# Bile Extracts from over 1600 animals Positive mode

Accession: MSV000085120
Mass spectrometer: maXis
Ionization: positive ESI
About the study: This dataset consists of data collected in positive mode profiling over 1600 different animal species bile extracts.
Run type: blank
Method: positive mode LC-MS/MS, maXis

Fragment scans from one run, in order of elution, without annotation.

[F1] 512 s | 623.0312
158.962   6% / 216.917   8% / 226.958   7% / 287.948   11% / 351.961   6% / 393.967   19% / 394.965   7% / 413.926   8% / 413.986   13% / 415.966   17% / 455.977   15% / 457.974   8% / 476.002   24% / 477.988   38% / 540.005   100% / 541.011   14% / 558.012   27% / 623.029   78%

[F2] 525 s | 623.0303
158.961   10% / 216.920   11% / 226.956   8% / 331.954   15% / 332.938   9% / 351.958   20% / 391.977   9% / 393.971   17% / 395.972   9% / 413.975   19% / 415.980   9% / 455.984   26% / 475.993   15% / 477.989   31% / 540.004   100% / 541.023   8% / 558.013   30% / 623.022   68%

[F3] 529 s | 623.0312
226.950   16% / 290.930   10% / 329.954   10% / 331.947   11% / 349.967   10% / 351.961   10% / 353.951   12% / 393.966   22% / 413.967   10% / 415.983   10% / 455.953   11% / 455.994   15% / 457.984   11% / 475.999   20% / 477.985   29% / 540.007   100% / 558.015   23% / 623.038   65%

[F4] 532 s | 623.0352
216.921   14% / 226.953   21% / 284.802   12% / 289.939   12% / 291.934   12% / 331.952   14% / 373.970   11% / 393.970   29% / 413.982   12% / 415.968   15% / 455.986   40% / 475.995   24% / 477.994   57% / 539.924   15% / 540.005   82% / 541.017   15% / 558.033   26% / 623.037   100%

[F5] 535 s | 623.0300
216.920   15% / 226.945   14% / 289.942   22% / 311.294   18% / 329.941   13% / 331.955   17% / 340.349   16% / 393.970   38% / 395.947   11% / 413.982   17% / 415.968   16% / 455.982   22% / 475.994   29% / 477.981   33% / 540.001   100% / 541.008   11% / 558.010   33% / 623.027   98%

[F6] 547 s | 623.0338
158.961   43% / 216.915   18% / 226.950   32% / 290.935   17% / 331.957   26% / 340.340   28% / 351.962   17% / 353.955   19% / 393.972   31% / 413.966   20% / 415.977   26% / 455.980   32% / 475.987   24% / 477.987   47% / 540.005   100% / 541.000   17% / 558.021   32% / 623.028   93%

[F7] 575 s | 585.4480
135.000   5% / 158.964   7% / 175.059   4% / 216.918   4% / 226.944   6% / 244.968   3% / 378.822   4% / 529.381   13% / 530.388   3% / 585.445   100%

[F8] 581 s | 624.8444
158.958   22% / 200.950   6% / 216.893   10% / 216.919   29% / 218.915   12% / 226.953   43% / 311.294   5% / 340.353   12% / 455.988   5% / 475.999   9% / 477.990   8% / 539.998   13% / 558.015   8% / 621.883   5% / 621.950   9% / 622.029   100% / 623.014   14% / 623.038   17%

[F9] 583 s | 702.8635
158.960   31% / 200.949   7% / 216.919   4% / 226.887   9% / 226.947   100% / 294.930   9% / 362.917   10% / 430.915   6%

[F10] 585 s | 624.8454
135.000   5% / 158.959   20% / 216.883   5% / 216.921   28% / 218.915   15% / 226.945   42% / 267.941   5% / 331.959   5% / 393.978   9% / 413.960   6% / 477.989   11% / 540.008   13% / 558.006   8% / 621.848   5% / 621.919   6% / 622.027   100% / 623.001   16% / 623.038   10%

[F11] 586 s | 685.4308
685.431   100%

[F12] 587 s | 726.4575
685.431   100% / 686.435   46% / 687.439   10%

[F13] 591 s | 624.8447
158.961   20% / 200.951   6% / 216.892   6% / 216.921   40% / 218.913   5% / 226.948   50% / 311.293   9% / 331.944   5% / 340.359   5% / 393.976   11% / 413.976   5% / 455.970   5% / 478.001   6% / 539.988   18% / 559.517   6% / 621.903   6% / 622.025   100% / 623.026   17%

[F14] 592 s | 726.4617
685.431   100% / 686.437   48% / 687.438   14%

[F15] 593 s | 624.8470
158.955   20% / 200.954   11% / 216.918   42% / 218.911   10% / 226.951   53% / 299.188   7% / 393.967   7% / 415.956   6% / 475.961   8% / 477.981   10% / 539.987   20% / 540.013   21% / 541.015   7% / 558.014   6% / 559.517   6% / 621.917   8% / 622.029   100% / 623.022   18%

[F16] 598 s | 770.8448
158.961   22% / 200.944   5% / 226.949   100% / 294.925   8% / 362.923   16% / 430.908   8%

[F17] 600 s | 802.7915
106.960   7% / 134.016   6% / 134.998   6% / 158.955   15% / 200.928   7% / 200.947   10% / 216.901   7% / 226.909   10% / 226.948   100% / 270.969   12% / 294.930   18% / 326.922   5% / 362.919   8% / 430.916   6% / 498.907   9% / 600.324   6% / 621.464   5%

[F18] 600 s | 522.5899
158.952   7% / 184.876   9% / 216.924   6% / 218.906   5% / 226.945   6% / 252.865   6% / 270.310   5% / 298.317   5% / 522.596   100%

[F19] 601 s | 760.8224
134.996   12% / 158.962   20% / 184.064   8% / 200.945   12% / 213.148   7% / 216.919   49% / 218.920   22% / 226.951   100% / 227.952   8% / 294.935   10% / 311.971   5% / 352.877   6% / 352.899   7% / 362.933   13% / 371.156   6% / 374.885   6% / 673.459   5% / 715.494   5%

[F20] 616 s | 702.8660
158.960   34% / 200.948   4% / 226.949   100% / 227.953   5% / 294.929   5% / 362.927   14%

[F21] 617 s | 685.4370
135.001   5% / 158.962   12% / 176.005   5% / 200.947   10% / 216.914   29% / 226.951   14% / 243.938   7% / 294.930   7% / 343.223   5% / 354.024   5% / 685.436   100%

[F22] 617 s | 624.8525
134.999   5% / 158.948   20% / 158.957   23% / 200.950   11% / 216.919   27% / 218.902   7% / 218.915   9% / 226.951   28% / 227.986   5% / 294.890   6% / 308.949   5% / 331.949   8% / 477.991   9% / 540.004   16% / 558.023   9% / 621.896   5% / 622.030   100% / 623.024   16%

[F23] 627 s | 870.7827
158.962   13% / 189.123   6% / 200.954   12% / 226.894   8% / 226.950   100% / 227.962   7% / 243.942   7% / 294.942   7% / 336.923   9% / 352.876   6% / 362.928   11% / 392.880   5% / 406.922   6% / 430.899   8% / 437.196   7% / 464.753   5% / 464.893   5% / 498.903   8%

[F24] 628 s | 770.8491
158.960   24% / 226.890   6% / 226.949   100% / 294.932   6% / 362.923   11% / 430.912   6%

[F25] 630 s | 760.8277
99.094   6% / 158.956   14% / 184.052   5% / 200.942   7% / 216.920   37% / 218.917   11% / 226.948   100% / 227.952   6% / 228.955   10% / 270.968   6% / 294.940   7% / 352.899   12% / 362.913   6% / 420.893   9% / 430.914   6% / 498.888   5%

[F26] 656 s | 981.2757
167.052   43% / 225.040   34% / 226.950   24% / 239.088   100% / 240.093   21% / 281.050   21% / 299.060   82% / 300.062   31% / 301.050   20% / 355.068   71% / 356.058   29% / 357.058   24% / 359.028   75% / 360.033   19% / 361.023   29% / 429.086   67% / 430.086   22% / 504.106   19%

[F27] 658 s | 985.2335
167.047   11% / 225.040   8% / 226.948   8% / 239.093   14% / 240.091   4% / 299.058   20% / 300.060   10% / 301.057   8% / 355.065   13% / 356.046   8% / 359.026   10% / 360.031   6% / 361.034   6% / 429.091   8% / 430.071   5% / 431.078   5% / 503.092   4% / 985.230   100%

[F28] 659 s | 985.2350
167.050   11% / 221.082   4% / 225.042   9% / 226.956   4% / 239.094   15% / 240.097   6% / 299.059   23% / 300.058   8% / 301.057   6% / 355.068   8% / 356.067   7% / 357.071   6% / 359.022   12% / 360.031   5% / 361.025   5% / 429.085   7% / 430.077   4% / 985.235   100%

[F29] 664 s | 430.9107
158.928   11% / 158.959   100% / 160.917   5% / 162.047   8% / 226.950   43%

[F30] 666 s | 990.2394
226.945   13% / 985.985   4% / 986.235   56% / 987.229   100% / 988.061   6% / 988.236   74%

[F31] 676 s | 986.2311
158.960   9% / 198.956   10% / 225.036   11% / 226.951   22% / 239.075   13% / 299.054   23% / 300.062   23% / 301.015   11% / 301.056   18% / 356.072   9% / 357.063   10% / 359.019   13% / 360.024   12% / 361.030   8% / 369.123   13% / 429.082   9% / 430.087   10% / 986.245   100%

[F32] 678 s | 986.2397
167.053   8% / 225.042   12% / 226.943   11% / 239.090   16% / 241.085   11% / 299.056   20% / 300.063   11% / 301.043   11% / 355.065   10% / 356.028   8% / 357.068   18% / 359.022   21% / 360.030   7% / 362.015   6% / 416.036   8% / 432.086   7% / 505.100   7% / 986.239   100%

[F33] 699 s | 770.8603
158.962   10% / 226.913   9% / 226.950   100% / 227.951   7% / 294.943   10% / 362.922   18% / 430.916   6%

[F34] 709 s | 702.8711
158.959   32% / 226.948   100% / 227.949   5% / 294.935   9% / 362.908   10%

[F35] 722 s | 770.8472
158.962   21% / 226.948   100% / 294.938   10% / 362.902   6% / 362.926   8% / 430.915   7%

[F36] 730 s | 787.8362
146.981   7% / 158.960   27% / 164.007   8% / 184.071   58% / 200.946   9% / 226.949   100% / 227.953   8% / 243.902   5% / 243.940   39% / 244.973   11% / 294.932   17% / 310.925   10% / 311.932   6% / 362.929   6% / 378.891   6% / 379.922   7% / 447.880   10% / 447.907   12%

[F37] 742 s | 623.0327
269.937   10% / 289.913   11% / 289.944   16% / 331.953   26% / 353.959   12% / 393.961   43% / 413.980   17% / 415.970   19% / 455.948   13% / 455.990   27% / 457.977   13% / 475.993   36% / 477.990   62% / 540.002   100% / 540.992   19% / 558.004   23% / 558.031   29% / 623.033   96%

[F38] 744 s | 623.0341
274.931   6% / 289.944   7% / 291.934   6% / 331.954   10% / 352.949   9% / 373.965   7% / 393.972   20% / 413.973   19% / 415.971   18% / 455.983   17% / 457.984   9% / 475.994   25% / 477.929   7% / 477.987   35% / 540.005   100% / 541.021   11% / 558.018   32% / 623.033   70%

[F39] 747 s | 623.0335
287.947   7% / 289.940   9% / 291.940   8% / 331.952   12% / 351.962   9% / 393.971   26% / 395.958   7% / 413.972   15% / 415.976   15% / 455.988   18% / 457.983   8% / 475.991   25% / 477.989   42% / 478.980   7% / 540.004   100% / 541.009   10% / 558.019   37% / 623.034   99%

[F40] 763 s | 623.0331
289.941   10% / 290.925   6% / 331.952   18% / 351.964   12% / 353.957   6% / 393.970   30% / 395.962   6% / 413.979   15% / 415.973   17% / 455.986   22% / 457.978   8% / 475.993   26% / 477.988   45% / 478.989   6% / 540.005   96% / 541.006   14% / 558.019   35% / 623.030   100%

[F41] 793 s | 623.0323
287.947   7% / 289.941   8% / 290.931   7% / 331.953   14% / 351.956   8% / 352.952   6% / 393.969   25% / 413.979   15% / 415.969   18% / 455.987   20% / 457.982   8% / 475.991   22% / 477.989   44% / 478.985   6% / 540.005   100% / 541.008   14% / 558.018   35% / 623.032   99%

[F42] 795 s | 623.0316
269.932   5% / 289.941   8% / 291.939   6% / 331.952   12% / 333.950   6% / 351.961   11% / 393.970   24% / 413.978   17% / 415.971   14% / 455.988   22% / 457.984   7% / 475.996   27% / 477.989   43% / 478.983   6% / 540.005   100% / 541.009   15% / 558.017   31% / 623.033   93%

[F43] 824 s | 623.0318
269.936   7% / 289.942   9% / 292.921   5% / 331.950   13% / 351.959   8% / 353.954   6% / 393.971   26% / 413.977   20% / 415.974   16% / 455.988   20% / 457.980   6% / 475.991   21% / 477.988   38% / 478.990   5% / 540.005   100% / 541.008   15% / 558.018   36% / 623.030   93%

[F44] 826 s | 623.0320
289.941   9% / 331.953   13% / 333.950   8% / 351.960   12% / 353.955   8% / 393.969   32% / 413.976   19% / 415.968   17% / 455.986   25% / 457.982   9% / 475.991   31% / 477.989   48% / 478.983   7% / 540.005   100% / 541.009   14% / 558.019   34% / 559.022   7% / 623.031   98%
